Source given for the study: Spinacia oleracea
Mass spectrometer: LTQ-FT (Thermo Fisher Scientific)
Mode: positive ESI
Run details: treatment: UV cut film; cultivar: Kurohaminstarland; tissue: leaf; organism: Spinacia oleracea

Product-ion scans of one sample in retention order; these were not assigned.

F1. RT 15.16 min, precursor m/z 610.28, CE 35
578.30 9, 577.23 22, 449.24 22, 448.17 97, 436.12 13, 398.32 22, 397.21 100, 368.22 12, 366.27 5, 365.18 13, 236.19 9, 195.09 18

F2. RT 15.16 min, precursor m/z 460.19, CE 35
331.14 7, 313.13 100

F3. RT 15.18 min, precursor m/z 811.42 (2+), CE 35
1222.44 9, 1221.46 10, 1165.49 15, 1164.45 19, 1066.53 6, 1065.40 9, 788.06 17, 737.45 16, 736.58 100, 723.01 13, 722.32 8, 680.99 12, 680.09 69, 666.06 22

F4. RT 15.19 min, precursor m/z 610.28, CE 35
592.25 4, 578.28 10, 577.24 24, 449.13 24, 448.16 100, 436.20 12, 398.23 25, 397.21 100, 368.20 12, 366.30 5, 365.25 13, 236.20 9, 195.10 22

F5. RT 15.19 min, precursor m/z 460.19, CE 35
331.26 7, 313.11 100

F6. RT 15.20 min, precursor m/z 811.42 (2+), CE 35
1222.46 8, 1221.42 12, 1165.43 16, 1164.48 19, 1066.39 8, 1065.48 9, 788.10 15, 737.49 24, 736.57 100, 727.76 10, 722.60 21, 680.52 59, 679.73 30, 666.03 21

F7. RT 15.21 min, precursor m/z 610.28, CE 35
578.21 9, 577.21 25, 449.29 21, 448.19 100, 436.09 15, 398.17 22, 397.22 100, 368.22 10, 366.29 5, 365.19 14, 236.15 11, 195.08 19

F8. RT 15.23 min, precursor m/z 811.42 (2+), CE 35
1222.47 9, 1221.47 11, 1165.47 15, 1164.38 21, 1065.34 9, 793.55 8, 788.04 17, 737.47 19, 736.52 100, 722.93 12, 722.33 10, 680.99 12, 680.06 75, 666.04 20

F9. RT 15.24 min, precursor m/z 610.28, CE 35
578.31 8, 577.19 21, 449.16 22, 448.13 100, 436.14 13, 398.30 25, 397.20 90, 368.16 12, 366.32 6, 365.22 14, 236.15 9, 195.12 16

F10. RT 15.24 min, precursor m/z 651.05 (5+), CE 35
956.26 27, 899.64 95, 898.81 66, 784.20 22, 639.23 42, 638.46 48, 637.10 100, 633.76 35, 633.09 35, 631.60 24, 630.64 25, 627.78 46, 625.33 25, 617.09 29

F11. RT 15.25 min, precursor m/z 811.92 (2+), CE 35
1222.51 14, 1166.42 11, 1165.49 24, 1164.49 11, 1066.43 12, 793.58 12, 788.48 24, 737.43 51, 736.70 100, 722.96 27, 680.96 29, 680.16 68, 667.16 10, 666.18 25

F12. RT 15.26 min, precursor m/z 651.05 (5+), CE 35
956.26 29, 899.82 40, 898.94 100, 892.83 23, 788.73 26, 767.13 25, 639.05 36, 637.05 72, 635.20 45, 633.65 65, 631.57 30, 629.69 24, 627.78 28, 621.75 38

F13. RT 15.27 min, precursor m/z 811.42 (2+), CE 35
1222.48 11, 1166.49 9, 1165.43 24, 1164.39 13, 1065.37 10, 793.48 10, 788.23 13, 737.41 27, 736.61 100, 722.68 21, 681.00 17, 680.11 69, 666.44 17, 665.77 9

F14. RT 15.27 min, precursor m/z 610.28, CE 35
578.32 8, 577.23 23, 449.17 24, 448.15 100, 436.09 14, 398.20 23, 397.22 95, 368.18 8, 366.20 5, 365.18 13, 236.23 10, 195.16 18

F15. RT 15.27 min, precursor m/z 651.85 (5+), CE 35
899.82 56, 898.90 88, 892.93 21, 791.82 18, 788.69 33, 784.86 18, 774.58 18, 756.47 20, 638.83 57, 637.35 100, 633.59 61, 630.34 31, 627.85 28, 618.72 22

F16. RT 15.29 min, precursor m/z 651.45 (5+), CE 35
900.00 60, 899.32 89, 898.67 100, 809.60 38, 788.96 78, 757.06 46, 755.83 43, 638.88 95, 637.72 75, 637.11 97, 633.61 89, 631.29 50, 629.90 79, 624.12 39

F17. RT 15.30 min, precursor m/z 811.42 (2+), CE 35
1222.50 9, 1221.44 7, 1165.47 14, 1164.46 18, 1066.36 6, 1065.35 9, 788.49 8, 787.81 6, 737.50 18, 736.62 100, 722.66 19, 681.01 12, 680.10 69, 666.08 25

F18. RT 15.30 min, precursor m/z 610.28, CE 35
578.22 8, 577.21 25, 449.20 23, 448.23 100, 436.12 15, 398.21 25, 397.18 100, 368.21 10, 366.21 5, 365.23 14, 236.25 9, 195.10 17

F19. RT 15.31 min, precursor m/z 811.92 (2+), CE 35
1222.46 14, 1165.50 27, 1164.47 11, 1066.47 12, 788.54 27, 737.45 55, 736.73 100, 728.03 11, 723.52 10, 722.80 17, 681.39 10, 680.37 97, 666.97 10, 666.20 24

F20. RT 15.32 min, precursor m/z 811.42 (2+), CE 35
1222.48 8, 1221.45 7, 1165.45 15, 1164.50 17, 1065.43 8, 793.12 7, 788.06 16, 737.51 21, 736.56 100, 723.02 12, 722.26 8, 680.92 15, 680.05 64, 666.09 24

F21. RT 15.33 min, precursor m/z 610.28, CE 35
578.24 10, 577.24 24, 449.20 23, 448.15 100, 436.04 13, 398.26 22, 397.21 96, 368.19 11, 365.23 14, 236.16 10, 195.09 21, 174.14 4

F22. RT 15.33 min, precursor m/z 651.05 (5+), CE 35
899.75 40, 898.89 84, 893.61 26, 788.64 30, 767.12 29, 759.23 18, 638.79 41, 637.34 100, 635.72 32, 633.60 41, 630.19 18, 627.98 23, 625.70 20, 624.59 21

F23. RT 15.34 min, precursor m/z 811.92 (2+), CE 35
1222.53 10, 1166.50 14, 1165.50 19, 794.04 10, 788.62 20, 737.92 13, 737.10 100, 736.42 25, 723.57 11, 722.73 12, 681.46 10, 680.85 26, 680.21 55, 666.66 23

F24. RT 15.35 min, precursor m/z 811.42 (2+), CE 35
1222.46 12, 1221.44 14, 1165.46 20, 1164.49 28, 1065.35 14, 793.50 12, 788.57 16, 736.97 100, 736.28 65, 722.59 23, 680.54 71, 679.82 40, 666.44 17, 665.73 13

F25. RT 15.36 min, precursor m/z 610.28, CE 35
578.27 11, 577.25 23, 449.21 19, 448.22 100, 436.20 11, 398.30 23, 397.19 91, 368.24 10, 366.20 5, 365.16 13, 236.19 10, 195.15 17

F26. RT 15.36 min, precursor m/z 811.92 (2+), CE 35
1222.51 15, 1166.47 16, 1165.48 23, 1164.48 11, 1066.37 12, 793.55 12, 788.52 26, 737.46 68, 736.68 100, 723.01 26, 680.97 41, 680.21 74, 667.02 16, 666.16 26

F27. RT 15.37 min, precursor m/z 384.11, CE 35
252.11 100

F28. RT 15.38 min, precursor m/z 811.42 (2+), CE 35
1222.49 8, 1221.46 11, 1165.48 18, 1164.50 20, 1065.41 9, 793.06 9, 788.53 12, 737.42 15, 736.60 100, 727.79 8, 722.65 16, 680.46 45, 679.73 34, 666.10 24

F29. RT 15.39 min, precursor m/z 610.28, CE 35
578.25 9, 577.19 23, 449.17 23, 448.15 96, 436.10 14, 398.24 22, 397.23 100, 368.18 11, 366.30 5, 365.26 14, 236.21 9, 195.13 17

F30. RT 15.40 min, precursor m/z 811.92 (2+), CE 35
1222.54 9, 1166.54 9, 1165.46 16, 1066.46 8, 788.98 12, 788.24 8, 737.89 7, 736.98 100, 723.54 8, 722.71 9, 680.90 31, 680.19 40, 666.92 10, 666.14 15
